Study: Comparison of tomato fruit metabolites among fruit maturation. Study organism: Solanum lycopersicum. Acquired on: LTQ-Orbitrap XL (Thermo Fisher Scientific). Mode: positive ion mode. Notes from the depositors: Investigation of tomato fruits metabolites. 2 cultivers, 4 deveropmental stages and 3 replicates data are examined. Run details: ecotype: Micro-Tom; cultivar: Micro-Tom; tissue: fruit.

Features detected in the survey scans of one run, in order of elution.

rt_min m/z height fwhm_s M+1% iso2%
12.41 202.090 4.9e4 15 - -
12.44 638.229 3.6e5 15 26 6
12.44 361.149 2.9e5 11 14 -
12.44 235.177 1.2e5 14 - -
12.44 235.184 1.0e5 20 - -
12.44 179.070 9.1e4 20 - -
12.44 235.175 7.9e4 11 - -
12.44 523.202 7.6e4 13 - -
12.44 207.102 6.9e4 15 - -
12.44 199.184 5.0e4 22 - -
12.47 420.186 1.1e5 13 - -
12.47 413.207 5.8e4 13 - -
12.50 274.201 1.9e5 13 15 -
12.50 527.286 1.3e5 13 32 -
12.50 456.171 6.5e4 13 - -
12.53 199.180 7.0e4 308 - -
12.53 452.249 5.9e4 11 - -
12.56 635.248 8.4e4 14 35 -
12.56 273.133 5.2e4 20 - -
12.56 257.138 4.8e4 45 - -
12.58 282.021 2.4e5 20 17 101
12.58 132.102 1.3e5 18 - -
12.58 161.044 1.2e5 9 - -
12.58 628.245 9.4e4 12 29 -
12.58 159.029 9.3e4 14 - -
12.58 162.076 8.6e4 11 - -
12.58 286.015 8.6e4 16 - -
12.58 130.526 6.8e4 11 - -
12.58 144.066 5.8e4 41 - -
12.58 113.023 5.5e4 14 - -
12.58 165.055 5.5e4 20 - -
12.58 170.081 4.7e4 12 - -
12.61 384.223 9.8e4 12 - -
12.61 582.276 8.5e4 19 - -
12.61 640.245 5.3e4 11 - -
12.61 340.196 5.1e4 25 - -
12.61 205.143 5.1e4 12 - -
12.61 367.196 4.5e4 7 - -
12.64 596.218 3.6e5 12 32 -
12.64 391.196 3.0e5 12 16 -
12.64 382.207 1.8e5 12 19 -
12.64 436.254 9.2e4 21 23 -
12.64 445.134 8.7e4 12 - -
12.64 203.128 7.2e4 12 - -
12.64 193.122 6.2e4 23 - -
12.67 211.133 2.9e5 25 12 -
12.67 390.139 6.6e4 14 - -
12.67 373.113 6.2e4 12 - -
12.67 336.155 6.0e4 12 - -
12.67 330.137 5.2e4 29 - -
12.67 536.197 4.9e4 14 - -
12.67 413.178 4.5e4 20 - -
12.70 390.643 6.0e4 12 - -
12.73 526.249 6.0e4 25 - -
12.76 150.020 5.2e4 22 - -
12.79 163.060 3.6e5 10 7 -
12.79 198.097 3.4e5 10 - -
12.79 180.087 3.2e5 8 8 11
12.79 194.081 3.1e5 10 - -
12.79 143.034 2.5e5 39 - -
12.79 153.055 2.3e5 12 7 -
12.79 123.055 1.7e5 41 - -
12.79 212.092 1.3e5 10 - -
12.79 469.132 1.3e5 12 17 -
12.79 273.076 1.2e5 6 - -
12.79 285.097 1.1e5 12 - -
12.79 166.086 1.0e5 10 - -
12.79 492.207 1.0e5 17 - -
12.79 115.039 9.7e4 20 - -
12.79 385.092 9.6e4 8 - -
12.79 382.029 9.0e4 261 - -
12.79 414.045 8.8e4 6 - -
12.79 223.118 8.1e4 8 - -
12.79 104.071 7.6e4 6 - -
12.79 126.055 7.5e4 41 - -
12.79 125.023 7.2e4 8 - -
12.79 251.175 6.8e4 8 - -
12.79 200.044 6.7e4 8 - -
12.79 702.297 6.1e4 13 - -
12.79 146.081 5.4e4 10 - -
12.79 254.102 5.3e4 6 - -
12.81 295.102 3.8e5 12 12 -
12.81 202.123 2.3e5 8 - -
12.81 442.192 1.6e5 13 19 -
12.81 484.200 1.3e5 12 27 -
12.81 337.176 1.3e5 11 22 -
12.81 102.055 1.2e5 45 - -
12.81 665.292 8.1e4 10 46 -
12.81 447.150 7.7e4 12 - -
12.81 407.155 7.5e4 15 - -
12.81 312.228 6.0e4 10 - -
12.81 315.107 5.6e4 12 - -
12.81 425.165 5.3e4 10 - -
12.81 128.042 4.6e4 30 - -
12.84 131.049 1.3e5 13 - -
12.84 474.586 6.7e4 10 50 -
12.84 199.189 5.1e4 11 - -
12.87 219.154 6.5e4 14 - -
12.87 219.156 6.1e4 5 - -
12.90 252.087 1.2e5 16 - -
12.90 512.270 1.1e5 10 - -
12.90 422.202 1.0e5 11 - -
12.90 542.244 8.1e4 11 - -
12.90 437.202 5.9e4 15 - -
12.90 327.477 4.9e4 10 - -
12.92 675.320 3.8e5 11 34 8
12.92 525.218 1.5e5 11 23 -
12.92 153.127 6.5e4 20 - -
12.92 363.165 6.2e4 11 - -
12.92 419.191 6.1e4 11 - -
12.95 273.076 1.1e5 6 - -
12.95 692.346 9.2e4 11 26 -
12.95 201.112 7.2e4 25 - -
12.95 404.155 5.7e4 17 - -
12.95 524.234 5.0e4 13 - -
12.98 204.087 2.6e5 8 - -
12.98 230.102 1.4e5 6 - -
12.98 385.092 9.4e4 6 - -
12.98 128.071 8.8e4 21 - -
12.98 325.113 8.5e4 6 - -
12.98 109.028 6.1e4 36 - -
12.98 414.045 5.7e4 6 - -
12.98 238.071 5.4e4 6 - -
12.98 280.995 4.6e4 37 - -
12.98 151.039 4.6e4 8 - -
13.00 462.176 3.1e5 12 23 -
13.00 444.165 1.3e5 13 26 -
13.00 398.202 1.0e5 12 - -
13.00 473.195 5.4e4 12 - -
13.03 503.223 9.4e4 12 25 -
13.03 199.192 4.9e4 10 - -
13.06 391.196 2.2e5 12 20 -
13.09 548.234 1.4e5 13 19 -
13.09 436.218 6.4e4 49 - -
13.09 356.134 5.1e4 13 - -
13.09 111.080 4.5e4 17 - -
13.12 147.044 2.3e5 13 11 -
13.12 387.128 1.7e5 13 19 -
13.12 369.118 1.4e5 13 15 -
13.12 540.229 5.3e4 14 - -
13.15 207.065 1.3e5 15 - -
13.15 318.227 5.4e4 28 - -
13.15 635.248 5.0e4 13 - -
13.15 332.153 4.5e4 11 - -
13.18 264.147 8.0e4 15 35 -
13.21 185.107 6.6e4 13 - -
13.21 422.202 5.6e4 11 - -
13.24 352.160 1.9e5 13 16 -
13.24 290.196 1.0e5 15 - -
13.28 207.102 2.4e5 14 14 -
13.28 337.187 1.8e5 12 17 -
13.28 404.191 1.8e5 12 23 -
13.28 452.249 1.7e5 12 22 -
13.28 387.165 1.6e5 12 18 -
13.28 225.112 1.1e5 12 - -
13.28 561.193 6.0e4 15 25 -
13.31 235.184 6.9e4 45 - -
13.31 172.133 4.8e4 27 - -
13.34 652.281 2.2e5 14 33 -
13.34 654.297 1.2e5 12 26 -
13.34 475.211 9.9e4 21 26 -
13.34 189.127 5.0e4 12 - -
13.37 374.145 5.0e4 15 - -
13.41 611.161 1.1e5 9 17 -
13.41 693.235 6.1e4 17 37 -
13.41 408.259 4.8e4 15 - -
13.41 418.207 4.5e4 44 - -
13.41 444.244 4.5e4 11 - -
13.44 282.021 2.1e5 26 8 84
13.44 123.055 1.3e5 80 - -
13.44 197.081 1.1e5 21 - -
13.44 132.102 9.3e4 37 - -
13.44 432.280 7.7e4 13 - -
13.44 286.015 6.8e4 7 - -
13.44 104.071 4.9e4 9 - -
13.47 143.034 2.3e5 78 - -
13.47 742.212 1.5e5 11 35 -
13.47 161.045 8.9e4 9 - -
13.47 385.092 8.0e4 9 - -
13.47 325.113 6.5e4 7 - -
13.47 235.176 6.2e4 21 - -
13.47 159.029 5.7e4 15 - -
13.47 295.102 5.1e4 11 - -
13.47 540.229 4.6e4 17 - -
13.53 209.117 6.4e4 17 - -
13.59 321.192 2.2e5 11 18 -
13.63 235.177 5.1e4 11 - -
13.66 434.202 9.4e4 11 - -
13.66 364.197 8.9e4 13 19 -
13.66 352.160 8.9e4 13 - -
13.66 628.245 8.7e4 11 31 -
13.66 385.092 7.1e4 9 - -
13.66 199.198 5.1e4 36 - -
13.66 150.020 4.9e4 9 - -
13.68 465.281 1.2e5 20 23 -
13.68 325.113 7.0e4 9 - -
13.68 404.155 6.6e4 13 - -
13.68 200.044 6.5e4 9 - -
13.68 414.045 5.3e4 9 - -
13.68 182.081 4.9e4 22 - -
